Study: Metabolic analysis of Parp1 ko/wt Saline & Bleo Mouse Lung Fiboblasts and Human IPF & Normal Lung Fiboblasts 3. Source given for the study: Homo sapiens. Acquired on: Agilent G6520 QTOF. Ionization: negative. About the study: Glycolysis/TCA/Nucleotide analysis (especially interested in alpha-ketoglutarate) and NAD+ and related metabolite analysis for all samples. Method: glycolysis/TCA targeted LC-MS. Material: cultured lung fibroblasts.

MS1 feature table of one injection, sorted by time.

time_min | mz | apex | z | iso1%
19.13 | 241.216 | 1.3e3 | - | -
19.13 | 154.993 | 9.9e2 | - | -
19.13 | 700.110 | 7.5e2 | - | -
19.14 | 87.009 | 1.7e3 | - | -
19.16 | 780.026 | 1.5e3 | - | -
19.16 | 266.935 | 1.2e3 | - | -
19.16 | 250.970 | 7.8e2 | - | -
19.18 | 147.029 | 2.0e3 | - | -
19.18 | 213.001 | 1.1e3 | - | -
19.18 | 288.924 | 9.5e2 | - | -
19.19 | 116.025 | 2.4e3 | - | -
19.19 | 174.950 | 2.3e3 | - | -
19.19 | 304.905 | 1.6e3 | - | -
19.19 | 420.997 | 1.1e3 | - | -
19.19 | 376.837 | 9.9e2 | - | -
19.19 | 360.867 | 8.8e2 | - | -
19.21 | 194.946 | 1.0e3 | - | -
19.21 | 458.956 | 8.9e2 | - | -
19.21 | 171.134 | 7.8e2 | - | -
19.23 | 116.971 | 1.2e3 | - | -
19.23 | 294.991 | 8.8e2 | - | -
19.23 | 234.994 | 8.7e2 | - | -
19.24 | 740.185 | 1.8e3 | - | -
19.24 | 378.837 | 7.9e2 | - | -
19.26 | 369.587 | 2.0e3 | 2 | 34
19.26 | 605.997 | 1.3e3 | - | -
19.26 | 248.880 | 1.2e3 | - | -
19.26 | 1042.043 | 9.5e2 | - | -
19.26 | 816.101 | 7.8e2 | 1 | 31
19.26 | 264.953 | 7.3e2 | - | -
19.26 | 299.004 | 7.2e2 | - | -
19.28 | 85.029 | 3.0e3 | - | -
19.28 | 168.912 | 1.5e3 | - | -
19.28 | 654.937 | 1.4e3 | - | -
19.29 | 616.982 | 2.1e3 | 1 | 33
19.29 | 402.993 | 1.5e3 | - | -
19.29 | 778.141 | 1.3e3 | 1 | 32
19.29 | 344.030 | 7.4e2 | - | -
19.29 | 741.185 | 7.3e2 | 1 | 59
19.31 | 184.984 | 9.7e2 | - | -
